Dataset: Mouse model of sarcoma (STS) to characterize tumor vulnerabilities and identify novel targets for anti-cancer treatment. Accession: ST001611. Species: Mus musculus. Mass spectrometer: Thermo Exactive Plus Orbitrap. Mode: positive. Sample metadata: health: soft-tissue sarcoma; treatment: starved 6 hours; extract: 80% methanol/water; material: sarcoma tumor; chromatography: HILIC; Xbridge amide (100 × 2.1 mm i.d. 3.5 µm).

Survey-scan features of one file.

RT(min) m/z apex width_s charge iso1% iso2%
1.42 357.148 2.9e4 14 - - -
1.42 289.142 2.1e4 20 - - -
1.42 182.191 2.0e4 20 - - -
1.42 233.079 1.9e4 20 - - -
1.44 362.210 2.0e4 9 - - -
1.47 491.293 2.1e5 7 1 29 -
1.47 536.351 6.6e4 7 1 34 -
1.47 508.320 2.0e4 7 - - -
1.47 243.102 1.9e4 10 - - -
1.49 317.152 1.5e5 8 1 16 -
1.49 492.325 3.9e4 8 1 23 -
1.49 475.298 2.9e4 7 - - -
1.49 349.181 2.8e4 10 - - -
1.51 344.226 2.4e5 7 1 19 -
1.51 330.210 1.8e5 7 1 15 -
1.51 358.242 1.4e5 7 - - -
1.51 520.356 6.6e4 7 1 34 -
1.51 316.195 4.5e4 7 - - -
1.51 355.227 4.2e4 8 - - -
1.51 503.329 3.1e4 6 - - -
1.51 371.163 3.1e4 14 - - -
1.51 516.209 2.6e4 8 - - -
1.51 399.212 2.0e4 6 - - -
1.51 760.585 2.0e4 18 1 51 -
1.51 534.372 2.0e4 7 - - -
1.51 385.179 1.9e4 8 - - -
1.54 215.979 1.5e5 9 1 7 8
1.54 585.272 2.4e4 7 - - -
1.56 390.268 7.0e4 6 1 19 -
1.56 364.252 5.1e4 7 - - -
1.56 388.252 3.9e4 7 1 23 -
1.56 884.545 2.1e4 9 1 48 -
1.58 156.042 4.2e4 22 - - -
1.58 836.545 2.3e4 9 1 56 -
1.58 433.154 1.9e4 9 - - -
1.61 157.084 4.1e4 22 - - -
1.63 466.176 8.0e4 7 1 20 -
1.63 336.091 6.8e4 9 - - -
1.63 330.247 5.6e4 6 - - -
1.63 165.114 4.6e4 27 - - -
1.63 788.544 4.6e4 11 1 46 -
1.63 449.149 4.3e4 7 - - -
1.63 838.560 2.3e4 7 - - -
1.63 202.970 2.1e4 20 - - -
1.66 346.274 2.0e5 14 1 23 -
1.66 451.165 5.8e4 7 - - -
1.66 773.532 2.4e4 7 - - -
1.68 144.982 1.9e5 14 - - -
1.68 327.233 1.7e5 7 1 23 -
1.68 344.316 1.2e5 7 - - -
1.68 146.981 8.7e4 15 - - -
1.68 140.068 7.9e4 11 - - -
1.68 121.966 6.6e4 10 - - -
1.68 329.248 5.8e4 8 - - -
1.68 111.067 3.1e4 20 - - -
1.68 123.965 2.6e4 6 - - -
1.68 791.563 2.5e4 8 - - -
1.70 319.225 2.4e5 6 - - -
1.70 303.232 1.9e5 8 1 20 -
1.70 321.241 1.6e5 5 - - -
1.70 317.209 1.5e5 5 - - -
1.70 343.226 4.9e4 5 - - -
1.70 253.253 4.7e4 5 - - -
1.70 293.248 2.5e4 5 - - -
1.72 259.191 3.3e5 6 - - -
1.72 281.173 3.2e5 6 - - -
1.72 246.153 2.3e5 6 - - -
1.72 281.248 2.0e5 7 1 19 -
1.72 101.060 1.4e5 8 - - -
1.72 297.243 1.3e5 12 - - -
1.72 271.227 1.2e5 6 - - -
1.72 293.211 8.8e4 12 - - -
1.72 315.196 8.5e4 5 - - -
1.72 385.274 7.4e4 15 - - -
1.72 253.217 5.7e4 12 - - -
1.72 283.264 4.5e4 5 - - -
1.72 305.248 3.4e4 5 - - -
1.74 768.538 3.7e5 7 1 47 -
1.74 512.244 2.0e5 8 1 33 -
1.74 511.304 1.9e5 6 - - -
1.74 129.055 1.7e5 9 - - -
1.74 394.147 1.4e5 7 1 26 -
1.74 751.512 1.4e5 7 - - -
1.74 111.044 1.2e5 11 - - -
1.74 330.116 8.6e4 8 - - -
1.74 411.321 8.3e4 5 - - -
1.74 446.217 8.3e4 6 - - -
1.74 422.179 7.8e4 5 - - -
1.74 83.049 7.6e4 14 - - -
1.74 332.947 7.5e4 15 - - -
1.74 534.286 7.3e4 7 - - -
1.74 250.119 7.1e4 8 - - -
1.74 263.201 6.9e4 5 - - -
1.74 790.559 5.9e4 12 - - -
1.74 103.956 5.0e4 9 - - -
1.74 302.918 4.8e4 7 - - -
1.74 333.955 4.4e4 5 - - -
1.74 241.180 4.1e4 6 - - -
1.76 398.242 4.5e5 11 1 20 -
1.76 384.254 3.6e5 8 1 24 -
1.76 375.215 3.0e5 28 1 21 28
1.76 722.501 2.7e5 7 1 44 -
1.76 134.097 2.6e5 9 - - -
1.76 279.159 2.5e5 9 - - -
1.76 430.202 2.4e5 8 1 28 -
1.76 155.155 2.3e5 34 - - -
1.76 237.112 2.3e5 8 - - -
1.76 489.228 2.1e5 9 1 37 -
1.76 147.066 2.1e5 9 - - -
1.76 509.288 2.1e5 6 - - -
1.76 221.163 1.8e5 19 - - -
1.76 359.241 1.7e5 24 - - -
1.76 330.264 1.7e5 6 - - -
1.76 430.244 1.5e5 8 - - -
1.76 312.233 1.5e5 11 - - -
1.76 241.174 1.5e5 8 - - -
1.76 313.144 1.5e5 9 - - -
1.76 506.255 1.3e5 8 - - -
1.76 429.240 1.3e5 28 - - -
1.76 375.243 1.3e5 9 - - -
1.76 354.286 1.3e5 9 - - -
1.76 575.504 1.3e5 9 1 39 -
1.76 473.252 1.2e5 29 - - -
1.76 251.981 1.2e5 11 - - -
1.76 457.278 1.1e5 14 - - -
1.76 773.493 1.1e5 8 - - -
1.76 345.205 1.0e5 28 - - -
1.76 526.360 1.0e5 7 - - -
1.76 223.064 1.0e5 9 - - -
1.76 273.168 1.0e5 8 - - -
1.76 324.160 9.7e4 7 - - -
1.76 335.212 9.6e4 7 - - -
1.76 301.178 9.5e4 28 - - -
1.76 185.115 9.4e4 28 - - -
1.76 209.105 9.2e4 28 - - -
1.76 112.896 9.0e4 19 - - -
1.76 285.204 8.9e4 28 - - -
1.76 205.086 8.9e4 9 - - -
1.76 358.311 8.3e4 7 - - -
1.76 294.207 8.3e4 6 - - -
1.76 308.129 8.2e4 8 - - -
1.76 789.469 7.9e4 7 - - -
1.76 493.293 7.9e4 5 - - -
1.76 329.230 7.8e4 9 - - -
1.76 237.137 7.5e4 18 - - -
1.76 331.957 7.4e4 8 - - -
1.76 267.186 7.2e4 6 - - -
1.76 177.114 7.2e4 5 - - -
1.76 491.278 6.9e4 5 - - -
1.76 183.186 6.8e4 28 - - -
1.76 413.267 6.8e4 28 - - -
1.76 310.181 6.8e4 5 - - -
1.76 349.227 6.3e4 6 - - -
1.76 268.999 6.3e4 28 - - -
1.76 463.199 6.0e4 4 - - -
1.76 221.118 6.0e4 9 - - -
1.76 293.115 6.0e4 11 - - -
1.76 260.078 5.9e4 5 - - -
1.76 253.980 5.7e4 7 - - -
1.76 258.113 5.5e4 6 - - -
1.76 98.320 5.4e4 7 - - -
1.76 257.136 5.2e4 23 - - -
1.76 311.258 5.0e4 7 - - -
1.76 161.096 4.1e4 5 - - -
1.76 437.303 3.7e4 23 - - -
1.76 223.169 3.6e4 6 - - -
1.78 270.186 3.9e5 8 1 29 -
1.78 295.181 2.4e5 8 1 20 -
1.78 328.249 1.8e5 7 - - -
1.78 435.168 1.1e5 7 - - -
1.78 313.237 1.0e5 11 - - -
1.78 144.081 1.0e5 11 - - -
1.78 250.180 9.6e4 7 - - -
1.78 253.138 7.8e4 6 - - -
1.78 328.155 7.7e4 9 - - -
1.78 199.076 7.3e4 9 - - -
1.78 297.083 7.2e4 8 - - -
1.78 110.060 7.0e4 7 - - -
1.78 163.076 6.0e4 9 - - -
1.78 148.025 5.6e4 7 - - -
1.78 331.249 5.2e4 5 - - -
1.78 136.940 4.8e4 24 - - -
1.80 369.170 4.5e5 8 1 29 -
1.80 281.102 4.3e5 7 - - -
1.80 233.111 4.1e5 8 - - -
1.80 138.092 3.9e5 7 - - -
1.80 93.070 3.4e5 7 - - -
1.80 286.238 2.8e5 7 - - -
1.80 276.232 2.5e5 7 - - -
1.80 384.243 2.2e5 8 - - -
1.80 312.254 2.2e5 8 - - -
1.80 118.065 1.9e5 8 - - -
1.80 429.290 1.9e5 7 - - -
1.80 261.222 1.8e5 6 - - -
1.80 790.380 1.8e5 6 1 61 -
1.80 706.469 1.8e5 7 - - -
1.80 249.113 1.8e5 9 - - -
1.80 86.097 1.8e5 35 - - -
1.80 158.154 1.8e5 7 - - -
1.80 340.285 1.8e5 9 1 31 -
1.80 213.091 1.7e5 9 - - -
1.80 104.107 1.7e5 35 - - -
1.80 207.095 1.7e5 6 - - -
1.80 132.081 1.5e5 11 - - -
1.80 135.117 1.4e5 8 - - -
1.80 764.544 1.3e5 9 - - -
1.80 330.949 1.3e5 18 - - -
1.80 270.243 1.3e5 7 - - -
1.80 191.180 1.3e5 7 - - -
1.80 291.186 1.3e5 7 - - -
1.80 200.201 1.3e5 7 - - -
1.80 224.020 1.3e5 7 - - -
1.80 399.228 1.3e5 7 - - -
1.80 314.248 1.2e5 8 - - -
1.80 474.249 1.1e5 8 - - -
1.80 733.421 1.1e5 6 - - -
1.80 358.980 1.1e5 13 - - -
1.80 359.212 1.1e5 6 - - -
1.80 611.370 9.8e4 5 - - -
1.80 247.178 9.7e4 7 - - -
1.80 264.196 9.7e4 7 - - -
1.80 172.170 9.5e4 5 - - -
1.80 286.980 9.2e4 9 - - -
1.80 175.125 8.8e4 9 - - -
1.80 360.978 8.6e4 8 - - -
1.80 103.054 8.4e4 7 - - -
1.80 376.321 8.3e4 8 - - -
1.80 119.086 8.2e4 12 - - -
1.80 184.170 7.6e4 13 - - -
1.80 239.031 7.5e4 14 - - -
1.80 218.154 7.4e4 7 - - -
1.80 342.243 7.3e4 6 - - -
1.80 223.950 7.1e4 9 - - -
1.80 222.149 7.1e4 7 - - -
1.80 310.238 6.9e4 8 - - -
1.80 204.139 6.9e4 5 - - -
1.80 96.794 6.9e4 6 - - -
1.80 157.101 6.6e4 7 - - -
1.80 466.234 6.6e4 7 - - -
1.80 131.086 6.3e4 11 - - -
1.80 186.186 6.1e4 7 - - -
1.80 265.107 5.9e4 6 - - -
1.80 487.244 5.8e4 11 - - -
1.80 195.138 5.8e4 7 - - -
1.80 123.081 5.8e4 9 - - -
1.80 240.196 5.6e4 6 - - -
1.80 274.217 5.4e4 7 - - -
1.80 455.218 5.3e4 13 - - -
1.80 188.143 5.3e4 6 - - -
1.80 361.986 5.2e4 6 - - -
1.80 135.081 5.1e4 12 - - -
1.80 449.349 5.1e4 7 - - -
1.80 263.092 5.1e4 5 - - -
1.80 149.133 5.0e4 20 - - -
1.80 275.201 4.6e4 11 - - -
1.80 361.228 4.4e4 20 - - -
1.80 363.243 4.3e4 6 - - -
1.80 193.123 4.1e4 13 - - -
1.80 357.215 3.9e4 6 - - -
1.82 254.248 4.0e5 7 1 18 -
1.82 345.233 3.7e5 8 - - -
1.82 228.232 3.5e5 8 1 13 -
1.82 336.233 3.4e5 8 1 34 -
1.82 272.259 3.2e5 7 - - -
1.82 208.134 2.7e5 7 - - -
1.82 420.311 2.4e5 6 - - -
1.82 166.112 2.3e5 7 - - -
1.82 300.993 2.2e5 7 - - -
1.82 201.117 2.2e5 7 - - -
1.82 502.374 2.2e5 7 - - -
1.82 324.290 2.0e5 7 - - -
1.82 455.172 1.9e5 7 - - -
1.82 173.111 1.8e5 6 - - -
1.82 458.348 1.7e5 8 - - -
1.82 654.333 1.7e5 7 - - -
1.82 352.264 1.7e5 8 - - -
1.82 292.227 1.6e5 8 - - -
1.82 200.144 1.5e5 6 - - -
1.82 95.086 1.5e5 17 - - -
1.82 342.300 1.5e5 7 - - -
1.82 214.159 1.3e5 15 - - -
1.82 414.321 1.3e5 11 - - -
1.82 354.243 1.3e5 6 - - -
1.82 258.207 1.3e5 7 - - -
1.82 314.269 1.2e5 7 - - -
1.82 364.285 1.2e5 8 - - -
1.82 252.233 1.2e5 7 - - -
1.82 186.128 1.2e5 6 - - -
1.82 403.284 1.1e5 7 - - -
1.82 316.285 1.1e5 13 - - -
1.82 147.095 1.1e5 5 - - -
1.82 343.333 1.0e5 7 - - -
1.82 341.316 1.0e5 7 - - -
1.82 359.988 1.0e5 8 - - -
1.82 349.264 9.3e4 7 - - -
1.82 353.268 9.0e4 6 - - -
1.82 445.322 8.8e4 9 - - -
1.82 198.185 8.6e4 17 - - -
1.82 318.241 8.6e4 7 - - -
1.82 292.264 8.3e4 6 - - -
1.82 177.128 8.2e4 8 - - -
1.82 480.339 8.2e4 6 - - -
1.82 198.128 8.0e4 8 - - -
1.82 290.212 7.9e4 7 - - -
1.82 261.197 7.7e4 6 - - -
1.82 717.390 7.6e4 5 - - -
1.82 137.060 6.8e4 6 - - -
1.82 284.973 6.8e4 18 - - -
1.82 94.065 6.8e4 8 - - -
1.82 107.086 6.7e4 14 - - -
1.82 216.175 6.6e4 17 - - -
1.82 336.120 6.4e4 6 - - -
1.82 212.201 6.2e4 14 - - -
1.82 123.117 6.1e4 20 - - -
1.82 133.101 5.8e4 9 - - -
1.82 159.117 5.7e4 7 - - -
1.82 226.217 5.6e4 8 - - -
1.82 291.195 5.6e4 9 - - -
1.82 328.263 5.5e4 6 - - -
1.82 161.133 5.5e4 14 - - -
1.82 185.133 5.3e4 5 - - -
1.82 145.101 5.2e4 7 - - -
1.82 368.316 4.7e4 6 - - -
1.82 288.254 4.3e4 8 - - -
1.84 130.032 4.3e5 9 - - -
1.84 387.280 3.7e5 22 1 34 -
1.84 178.112 3.6e5 5 - - -
1.84 426.301 1.6e5 8 - - -
1.84 363.280 1.6e5 7 - - -
1.84 245.227 1.5e5 11 - - -
1.84 446.316 1.5e5 8 - - -
1.84 546.401 1.4e5 7 - - -
1.84 86.006 1.3e5 8 - - -
1.84 220.145 1.3e5 5 - - -
1.84 242.212 1.1e5 8 - - -
1.84 339.232 8.7e4 10 - - -
1.84 319.181 7.8e4 5 - - -
1.84 133.080 6.9e4 10 - - -
1.84 193.159 6.7e4 7 - - -
1.84 156.138 6.2e4 18 - - -
1.84 211.170 5.0e4 8 - - -
1.84 369.300 4.4e4 11 - - -
1.84 111.117 4.4e4 17 - - -
1.86 193.131 4.3e5 6 - - -
1.86 215.096 2.6e5 10 - - -
1.86 355.217 2.5e5 17 1 28 -
1.86 158.097 2.4e5 8 - - -
1.86 214.180 2.2e5 8 - - -
1.86 89.071 2.1e5 12 - - -
1.86 109.101 1.7e5 14 - - -
1.86 217.101 1.6e5 6 - - -
1.86 200.165 1.5e5 8 - - -
1.86 282.073 1.2e5 10 - - -
1.86 294.280 1.1e5 13 - - -
1.86 238.121 1.1e5 7 - - -
1.86 163.133 1.1e5 5 - - -
1.86 211.123 9.0e4 10 - - -
1.86 590.427 8.6e4 6 - - -
1.86 286.181 8.4e4 10 - - -
1.86 186.149 8.3e4 8 - - -
1.86 302.246 7.1e4 14 - - -
1.86 81.070 6.9e4 20 - - -
1.86 142.123 5.4e4 19 - - -
1.86 246.170 4.2e4 34 - - -
1.88 238.100 2.7e5 11 - - -
1.88 300.199 2.7e5 8 2 35 -
1.88 623.349 2.4e5 5 1 32 -
1.88 172.147 1.7e5 6 - - -
1.88 355.284 1.3e5 17 - - -
1.88 324.084 1.2e5 8 - - -
1.88 204.106 9.5e4 5 - - -
1.88 621.333 8.9e4 5 - - -
1.88 240.097 7.9e4 8 - - -
1.88 373.265 3.8e4 13 - - -
1.90 244.191 3.6e5 7 - - -
1.90 370.295 2.6e5 6 - - -
1.90 599.391 1.9e5 8 1 32 -
1.90 364.191 1.7e5 8 - - -
1.90 361.274 1.6e5 6 - - -
1.90 368.280 1.4e5 5 - - -
1.90 119.064 1.2e5 12 - - -
1.90 434.781 1.2e5 6 2 52 -
1.90 396.311 1.1e5 5 - - -
1.90 344.280 1.1e5 5 - - -
1.90 372.311 1.0e5 16 - - -
1.90 99.980 9.3e4 4 - - -
1.90 359.249 5.7e4 15 - - -
1.92 224.038 1.4e5 17 - - -
1.92 172.133 1.2e5 11 - - -
1.92 212.165 9.9e4 11 - - -
1.92 323.110 9.0e4 6 - - -
1.92 342.264 6.8e4 6 - - -
1.92 386.290 6.1e4 5 - - -
1.92 230.175 4.6e4 6 - - -
1.92 251.185 4.5e4 5 - - -
1.92 494.267 3.6e4 9 - - -
1.94 143.118 4.6e5 20 1 9 -
1.94 194.081 4.0e5 9 - - -
1.94 82.537 2.3e5 11 - - -
1.94 181.029 2.0e5 7 - - -
